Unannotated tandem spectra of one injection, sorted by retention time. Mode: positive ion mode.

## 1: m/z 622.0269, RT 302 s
[169.047;66 | 219.133;73 | 228.968;73 | 269.911;70 | 287.955;122 | 366.889;70 | 411.186;162 | 477.975;94 | 559.017;73 | 622.025;1000]

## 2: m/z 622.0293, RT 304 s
[109.027;587 | 177.023;630 | 267.954;761 | 269.945;674 | 298.927;652 | 351.960;652 | 365.146;609 | 393.969;1000 | 418.903;695 | 432.769;609]

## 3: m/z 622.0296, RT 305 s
[131.959;94 | 159.996;115 | 212.917;166 | 283.040;101 | 337.100;115 | 347.190;115 | 365.136;205 | 477.986;126 | 539.999;104 | 622.028;1000]

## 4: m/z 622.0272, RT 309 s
[207.920;85 | 250.905;77 | 268.947;85 | 307.957;85 | 331.955;88 | 334.410;104 | 365.152;96 | 475.994;107 | 477.987;99 | 622.028;1000]

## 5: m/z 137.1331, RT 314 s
[81.069;494 | 82.933;66 | 95.083;92 | 134.020;63 | 137.134;1000]

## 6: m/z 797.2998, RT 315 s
[395.077;62 | 395.168;1000 | 396.075;32 | 396.173;180 | 397.175;55 | 425.122;435 | 426.124;110]

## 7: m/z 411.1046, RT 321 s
[259.087;77 | 294.910;77 | 347.348;70 | 349.154;112 | 358.871;105 | 368.903;80 | 387.894;84 | 396.075;73 | 409.192;105 | 411.109;1000]

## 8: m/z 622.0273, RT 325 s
[128.954;71 | 222.999;77 | 248.911;107 | 252.974;71 | 272.990;74 | 353.952;77 | 477.981;89 | 540.001;89 | 544.519;71 | 622.023;1000]

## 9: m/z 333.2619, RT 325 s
[111.909;66 | 112.979;71 | 121.106;93 | 133.100;54 | 135.001;112 | 137.136;56 | 149.059;1000 | 279.231;137 | 280.243;85 | 315.115;54]

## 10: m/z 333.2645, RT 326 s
[106.038;86 | 123.118;116 | 149.060;1000 | 187.139;129 | 200.137;76 | 203.127;89 | 217.141;86 | 279.229;294 | 285.072;78 | 297.248;396]

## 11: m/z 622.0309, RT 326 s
[266.949;96 | 289.944;143 | 336.872;96 | 365.129;207 | 413.977;132 | 477.985;96 | 491.024;104 | 540.006;157 | 558.010;111 | 622.027;1000]

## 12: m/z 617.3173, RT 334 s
[111.047;379 | 129.057;218 | 187.100;185 | 227.124;171 | 245.136;488 | 246.145;232 | 373.190;275 | 431.167;152 | 455.954;152 | 617.314;1000]

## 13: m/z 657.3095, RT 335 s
[187.093;45 | 227.088;48 | 245.135;40 | 412.932;28 | 413.181;120 | 414.176;53 | 453.210;50 | 481.101;29 | 482.938;31 | 657.309;1000]

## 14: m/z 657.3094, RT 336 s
[129.057;31 | 169.084;51 | 187.095;70 | 227.094;52 | 267.123;52 | 413.174;172 | 414.177;35 | 432.229;32 | 453.211;99 | 657.310;1000]

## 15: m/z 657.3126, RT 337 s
[227.090;45 | 245.136;52 | 337.108;119 | 350.879;24 | 413.183;165 | 414.177;33 | 422.471;28 | 453.213;145 | 585.972;27 | 657.313;1000]

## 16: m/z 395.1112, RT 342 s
[125.133;68 | 163.122;68 | 239.060;84 | 256.998;70 | 289.081;68 | 294.930;70 | 350.050;70 | 365.060;230 | 379.826;73 | 395.114;1000]

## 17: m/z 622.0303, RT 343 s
[145.065;129 | 293.132;96 | 331.955;117 | 365.140;108 | 368.863;87 | 413.957;90 | 475.998;114 | 539.991;126 | 558.020;90 | 622.033;1000]

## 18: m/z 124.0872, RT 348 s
[84.046;110 | 115.959;80 | 124.087;1000]

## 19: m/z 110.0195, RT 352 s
[86.008;131 | 87.003;527 | 96.008;1000 | 99.011;428 | 110.023;221]

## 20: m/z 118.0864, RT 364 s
[77.025;197 | 118.086;1000]

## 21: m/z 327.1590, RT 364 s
[211.077;228 | 240.077;125 | 241.058;206 | 243.067;128 | 268.077;234 | 271.094;226 | 296.060;173 | 297.108;270 | 314.077;150 | 327.155;1000]

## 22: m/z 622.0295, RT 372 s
[254.892;66 | 341.055;114 | 371.945;111 | 450.921;61 | 484.000;68 | 540.029;129 | 558.018;86 | 584.950;61 | 618.946;83 | 622.027;1000]

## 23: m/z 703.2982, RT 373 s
[497.187;48 | 599.235;50 | 657.249;101 | 658.267;105 | 659.267;89 | 660.268;75 | 699.359;149 | 700.360;681 | 701.370;192 | 703.299;1000]

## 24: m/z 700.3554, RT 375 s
[483.158;247 | 497.176;387 | 515.198;181 | 537.308;310 | 538.313;166 | 557.208;417 | 657.261;354 | 658.263;218 | 659.258;288 | 700.358;1000]

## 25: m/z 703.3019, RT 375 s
[497.186;113 | 498.191;107 | 630.221;60 | 657.252;78 | 658.263;106 | 659.264;87 | 699.344;69 | 700.358;206 | 701.352;69 | 703.297;1000]

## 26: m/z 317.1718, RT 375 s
[141.163;85 | 149.058;1000 | 150.070;126 | 197.979;89 | 231.100;98 | 236.100;114 | 248.876;98 | 258.093;102 | 303.287;89 | 317.173;809]

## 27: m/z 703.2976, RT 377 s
[213.079;93 | 469.179;111 | 473.176;96 | 545.863;105 | 626.642;96 | 657.252;93 | 658.251;127 | 660.227;96 | 685.277;146 | 703.298;1000]

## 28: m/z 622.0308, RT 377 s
[134.956;108 | 210.940;204 | 223.942;104 | 290.921;123 | 316.196;135 | 395.972;104 | 416.864;104 | 477.974;104 | 548.033;135 | 622.023;1000]

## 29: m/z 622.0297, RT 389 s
[107.078;84 | 246.918;124 | 351.956;118 | 370.932;87 | 410.990;84 | 520.792;87 | 540.001;205 | 546.780;87 | 581.947;98 | 622.029;1000]

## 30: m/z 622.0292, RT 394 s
[283.019;471 | 287.947;109 | 337.277;262 | 359.252;98 | 475.990;107 | 583.675;74 | 602.330;86 | 619.280;333 | 620.292;167 | 622.025;1000]

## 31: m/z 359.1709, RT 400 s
[99.988;98 | 147.039;129 | 152.024;92 | 156.035;228 | 161.030;172 | 177.017;92 | 222.947;83 | 255.133;102 | 278.147;95 | 359.175;1000]

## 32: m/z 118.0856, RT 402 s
[116.855;47 | 117.067;103 | 117.958;56 | 118.087;1000]

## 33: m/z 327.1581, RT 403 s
[85.108;206 | 194.014;161 | 212.123;139 | 230.172;139 | 239.071;910 | 255.072;193 | 270.019;144 | 271.102;292 | 282.076;157 | 327.155;1000]

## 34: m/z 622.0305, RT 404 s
[247.937;105 | 318.662;78 | 439.225;108 | 478.182;76 | 536.143;81 | 540.015;73 | 553.014;73 | 602.025;90 | 619.298;203 | 622.028;1000]

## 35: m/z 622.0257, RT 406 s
[182.967;61 | 206.967;48 | 245.940;59 | 287.958;52 | 289.948;103 | 365.138;72 | 475.997;66 | 540.003;158 | 619.286;81 | 622.029;1000]

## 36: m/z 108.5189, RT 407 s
[87.005;725 | 96.009;1000 | 98.015;377 | 105.015;493]

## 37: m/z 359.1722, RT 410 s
[131.001;212 | 136.888;102 | 149.019;153 | 207.173;106 | 226.963;188 | 248.038;102 | 312.941;118 | 336.147;102 | 357.282;106 | 359.176;1000]

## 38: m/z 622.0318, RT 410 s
[216.984;97 | 333.953;95 | 411.973;112 | 413.978;117 | 452.833;87 | 540.001;142 | 558.023;110 | 615.157;92 | 619.259;130 | 622.031;1000]

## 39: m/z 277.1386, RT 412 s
[119.018;136 | 119.084;114 | 147.032;111 | 149.017;107 | 152.988;157 | 156.037;232 | 226.761;136 | 254.950;146 | 259.092;211 | 277.136;1000]

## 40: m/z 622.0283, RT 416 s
[204.974;81 | 243.938;77 | 267.939;70 | 295.938;83 | 352.945;72 | 389.046;104 | 398.901;72 | 477.988;124 | 540.007;77 | 622.029;1000]

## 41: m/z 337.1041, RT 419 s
[172.956;149 | 187.038;69 | 303.235;139 | 335.247;99 | 337.109;1000]

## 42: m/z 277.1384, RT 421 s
[81.069;147 | 97.028;159 | 112.989;203 | 140.067;151 | 147.028;129 | 150.059;181 | 159.000;129 | 252.971;185 | 259.197;112 | 277.137;1000]

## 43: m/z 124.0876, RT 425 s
[84.960;196 | 124.088;1000]

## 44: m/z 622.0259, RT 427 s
[267.940;120 | 271.069;84 | 289.943;107 | 337.106;204 | 351.966;91 | 477.988;97 | 528.662;102 | 539.989;112 | 582.865;84 | 622.024;1000]

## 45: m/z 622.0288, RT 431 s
[199.971;70 | 229.916;100 | 351.969;81 | 432.002;65 | 484.682;65 | 525.068;102 | 554.760;109 | 572.799;60 | 584.196;81 | 622.032;1000]

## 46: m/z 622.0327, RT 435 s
[133.084;99 | 220.931;92 | 244.932;81 | 268.022;94 | 331.950;110 | 337.096;97 | 338.107;79 | 558.008;79 | 591.943;79 | 622.026;1000]

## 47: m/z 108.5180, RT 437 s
[85.994;259 | 87.003;981 | 96.009;1000 | 105.009;611]

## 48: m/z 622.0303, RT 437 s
[90.980;68 | 132.986;86 | 145.106;91 | 215.915;68 | 245.933;161 | 302.809;75 | 482.743;81 | 555.727;114 | 558.021;73 | 622.024;1000]

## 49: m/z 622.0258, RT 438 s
[250.938;90 | 306.891;83 | 324.880;77 | 329.940;83 | 336.938;77 | 417.962;80 | 476.007;109 | 575.160;87 | 590.121;112 | 622.029;1000]

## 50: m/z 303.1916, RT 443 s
[93.025;166 | 118.922;152 | 181.049;137 | 222.943;133 | 224.107;118 | 240.018;137 | 258.076;147 | 259.089;109 | 271.134;204 | 301.180;1000]

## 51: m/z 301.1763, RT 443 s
[127.130;110 | 162.137;100 | 244.101;135 | 259.008;100 | 278.945;105 | 280.351;200 | 284.040;110 | 296.997;115 | 299.146;130 | 301.181;1000]

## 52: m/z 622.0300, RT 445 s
[177.057;64 | 246.924;88 | 259.054;69 | 286.044;74 | 298.975;66 | 345.116;71 | 393.966;64 | 540.001;164 | 580.115;74 | 622.030;1000]

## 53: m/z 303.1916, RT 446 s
[120.982;66 | 137.130;98 | 159.968;82 | 190.957;73 | 243.062;60 | 259.093;111 | 263.951;66 | 276.959;63 | 283.900;85 | 303.194;1000]

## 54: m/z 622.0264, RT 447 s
[140.074;161 | 308.233;114 | 309.966;157 | 366.153;122 | 415.970;106 | 464.805;122 | 475.992;130 | 523.801;126 | 540.017;220 | 622.029;1000]

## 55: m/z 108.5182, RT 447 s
[78.000;241 | 85.980;130 | 87.005;769 | 94.013;278 | 96.009;1000]

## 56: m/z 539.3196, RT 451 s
[281.074;221 | 299.089;69 | 326.908;71 | 364.669;84 | 405.240;81 | 463.900;76 | 485.257;71 | 492.470;71 | 498.984;79 | 539.323;1000]

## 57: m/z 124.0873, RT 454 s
[107.058;60 | 124.088;1000]

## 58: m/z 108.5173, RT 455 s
[87.005;1000 | 89.972;147 | 96.010;152 | 97.043;174]

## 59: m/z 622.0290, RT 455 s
[289.942;87 | 351.966;99 | 356.434;107 | 373.120;72 | 486.882;82 | 509.058;69 | 538.005;74 | 571.798;79 | 587.465;69 | 622.028;1000]

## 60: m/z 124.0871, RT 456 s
[107.062;64 | 124.088;1000]

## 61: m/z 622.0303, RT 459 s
[125.991;142 | 186.967;142 | 265.167;133 | 289.952;129 | 291.936;150 | 350.894;117 | 444.027;112 | 579.174;208 | 605.098;117 | 622.031;1000]

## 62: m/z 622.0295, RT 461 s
[83.017;126 | 90.976;168 | 254.926;164 | 265.950;105 | 371.835;130 | 384.875;109 | 522.940;143 | 532.833;118 | 603.099;160 | 622.030;1000]

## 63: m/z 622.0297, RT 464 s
[245.934;81 | 327.254;81 | 455.994;117 | 463.205;96 | 505.198;75 | 540.125;88 | 544.029;78 | 563.233;107 | 591.225;96 | 622.028;1000]

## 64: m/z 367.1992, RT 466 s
[113.134;85 | 116.999;91 | 120.083;94 | 124.936;114 | 137.134;91 | 213.115;91 | 326.029;98 | 365.129;260 | 365.212;176 | 367.201;1000]

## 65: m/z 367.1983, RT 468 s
[80.946;70 | 98.985;353 | 165.053;70 | 243.101;49 | 255.085;121 | 273.088;85 | 293.168;57 | 302.145;67 | 365.136;129 | 367.199;1000]

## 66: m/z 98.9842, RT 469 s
[86.992;42 | 96.011;47 | 97.010;69 | 98.983;1000]

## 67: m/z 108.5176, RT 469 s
[87.005;1000 | 90.084;509 | 96.012;755 | 98.018;490]

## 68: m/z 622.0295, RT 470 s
[254.931;202 | 265.937;163 | 351.970;279 | 470.233;154 | 477.972;149 | 492.935;207 | 506.678;149 | 591.225;192 | 619.310;346 | 622.031;1000]

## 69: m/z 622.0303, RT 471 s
[274.927;105 | 303.087;82 | 355.152;96 | 365.150;87 | 454.894;85 | 464.255;140 | 558.026;125 | 591.249;134 | 619.280;90 | 622.027;1000]

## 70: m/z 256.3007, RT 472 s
[87.009;263 | 115.052;246 | 120.973;324 | 177.994;324 | 201.057;263 | 205.049;360 | 213.923;298 | 227.075;254 | 229.052;746 | 256.301;1000]

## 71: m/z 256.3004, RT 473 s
[85.103;318 | 95.084;151 | 177.059;190 | 189.058;134 | 205.057;229 | 217.087;184 | 227.070;151 | 229.049;330 | 243.075;129 | 256.299;1000]

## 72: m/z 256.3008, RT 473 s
[177.056;168 | 180.012;162 | 195.137;140 | 201.059;514 | 205.043;173 | 217.061;168 | 229.047;654 | 243.070;140 | 251.053;156 | 256.299;1000]

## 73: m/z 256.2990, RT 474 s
[138.093;121 | 160.973;133 | 176.058;116 | 189.050;145 | 217.045;168 | 227.069;185 | 229.051;532 | 233.143;145 | 250.941;139 | 256.299;1000]

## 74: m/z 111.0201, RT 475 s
[84.944;244 | 87.005;1000 | 96.010;276 | 97.010;797 | 99.011;528 | 106.019;683 | 107.016;398 | 108.020;211 | 109.139;268 | 111.019;317]

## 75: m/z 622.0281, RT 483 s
[329.957;120 | 365.021;62 | 394.985;65 | 459.093;62 | 467.209;74 | 501.228;79 | 540.016;94 | 593.220;65 | 597.109;62 | 622.024;1000]

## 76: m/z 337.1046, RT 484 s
[95.054;78 | 143.851;81 | 147.118;75 | 176.937;87 | 200.992;87 | 232.934;99 | 292.022;120 | 309.018;78 | 324.115;84 | 337.105;1000]

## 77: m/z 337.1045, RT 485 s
[80.948;34 | 98.984;23 | 109.099;33 | 113.131;24 | 179.143;32 | 275.764;25 | 281.075;22 | 306.813;22 | 319.267;21 | 337.102;1000]

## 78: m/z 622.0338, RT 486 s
[111.039;77 | 186.946;77 | 285.951;101 | 307.966;96 | 331.956;85 | 354.823;88 | 477.996;125 | 540.003;141 | 568.695;83 | 622.030;1000]

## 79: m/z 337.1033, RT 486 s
[80.002;86 | 81.071;90 | 98.983;104 | 165.051;67 | 221.007;63 | 276.998;93 | 296.850;71 | 318.957;71 | 335.102;142 | 337.100;1000]

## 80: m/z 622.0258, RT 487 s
[216.924;58 | 271.962;49 | 288.940;62 | 314.934;60 | 414.928;87 | 430.513;76 | 501.220;83 | 540.006;112 | 608.964;56 | 622.024;1000]

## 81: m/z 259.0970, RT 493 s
[189.057;78 | 201.059;96 | 202.031;86 | 205.048;53 | 213.054;55 | 227.076;68 | 229.046;276 | 230.051;52 | 244.069;59 | 259.099;1000]

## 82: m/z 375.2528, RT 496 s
[194.107;82 | 196.910;111 | 228.978;114 | 255.117;93 | 258.090;132 | 259.844;71 | 307.086;89 | 321.163;75 | 321.312;86 | 375.255;1000]

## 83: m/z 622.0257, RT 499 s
[99.082;113 | 265.944;153 | 271.938;128 | 379.185;168 | 564.043;161 | 564.246;124 | 605.237;168 | 619.436;150 | 620.449;230 | 622.027;1000]

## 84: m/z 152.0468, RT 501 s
[97.002;131 | 152.047;1000]

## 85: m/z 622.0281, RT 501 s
[206.957;109 | 270.323;120 | 287.945;116 | 290.922;112 | 314.098;120 | 393.969;186 | 446.833;105 | 562.746;101 | 619.434;171 | 622.031;1000]

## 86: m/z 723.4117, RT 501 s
[77.003;141 | 86.092;117 | 120.080;359 | 177.012;129 | 222.221;605 | 223.228;246 | 346.015;113 | 389.094;121 | 522.806;113 | 723.417;1000]

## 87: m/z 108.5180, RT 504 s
[78.000;650 | 83.000;1000 | 86.991;800 | 87.004;775 | 96.007;600 | 98.014;1000 | 107.017;875]

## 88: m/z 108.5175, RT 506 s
[86.506;123 | 87.005;246 | 96.009;540 | 98.511;1000 | 108.517;101]

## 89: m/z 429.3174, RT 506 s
[116.000;89 | 245.072;61 | 252.884;98 | 310.992;64 | 331.222;64 | 348.021;131 | 392.075;112 | 413.235;64 | 427.369;89 | 429.319;1000]

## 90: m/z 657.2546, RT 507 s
[441.189;83 | 454.161;77 | 467.172;82 | 469.187;119 | 470.194;98 | 483.150;92 | 569.238;166 | 597.232;762 | 598.237;387 | 657.258;1000]

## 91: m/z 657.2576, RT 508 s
[441.195;122 | 469.183;98 | 481.161;124 | 496.181;96 | 569.244;192 | 570.253;114 | 597.235;744 | 598.238;270 | 599.238;150 | 657.258;1000]

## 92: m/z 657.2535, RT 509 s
[441.197;389 | 443.185;142 | 454.153;122 | 469.182;188 | 555.253;152 | 569.235;152 | 597.235;1000 | 598.245;310 | 599.234;271 | 600.255;168]

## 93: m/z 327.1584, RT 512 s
[184.928;103 | 207.033;86 | 257.121;95 | 271.098;256 | 272.102;81 | 281.103;86 | 285.113;156 | 285.287;97 | 297.116;234 | 327.154;1000]

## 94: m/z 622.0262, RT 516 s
[281.304;150 | 285.955;146 | 331.954;133 | 349.807;124 | 495.835;167 | 517.209;180 | 540.017;318 | 605.233;163 | 619.429;266 | 622.029;1000]

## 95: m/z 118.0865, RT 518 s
[112.954;61 | 118.087;1000]

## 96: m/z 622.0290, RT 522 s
[211.147;121 | 227.002;146 | 236.185;146 | 245.939;158 | 270.942;154 | 418.839;154 | 555.847;125 | 562.202;183 | 619.386;117 | 622.027;1000]

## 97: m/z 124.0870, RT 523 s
[84.961;112 | 124.088;1000]

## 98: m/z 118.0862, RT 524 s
[116.970;164 | 117.959;130 | 118.086;1000 | 118.121;52]

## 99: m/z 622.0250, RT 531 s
[270.041;142 | 336.185;160 | 383.784;132 | 424.840;128 | 543.974;119 | 562.825;114 | 567.800;151 | 575.135;114 | 600.075;142 | 622.031;1000]

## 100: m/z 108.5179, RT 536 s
[78.001;1000 | 89.012;548 | 98.015;643 | 98.857;262]

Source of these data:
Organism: Citrus sinensis
Mass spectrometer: maXis 4G
Preparation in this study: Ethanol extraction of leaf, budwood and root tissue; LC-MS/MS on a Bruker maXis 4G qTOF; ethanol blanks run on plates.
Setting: orchard grove
Material: Budwood
Strain: Hamlin scion
Health: Survivor
Disease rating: 1
Genotype: rootstock Swingle
Extract: ethanol
Data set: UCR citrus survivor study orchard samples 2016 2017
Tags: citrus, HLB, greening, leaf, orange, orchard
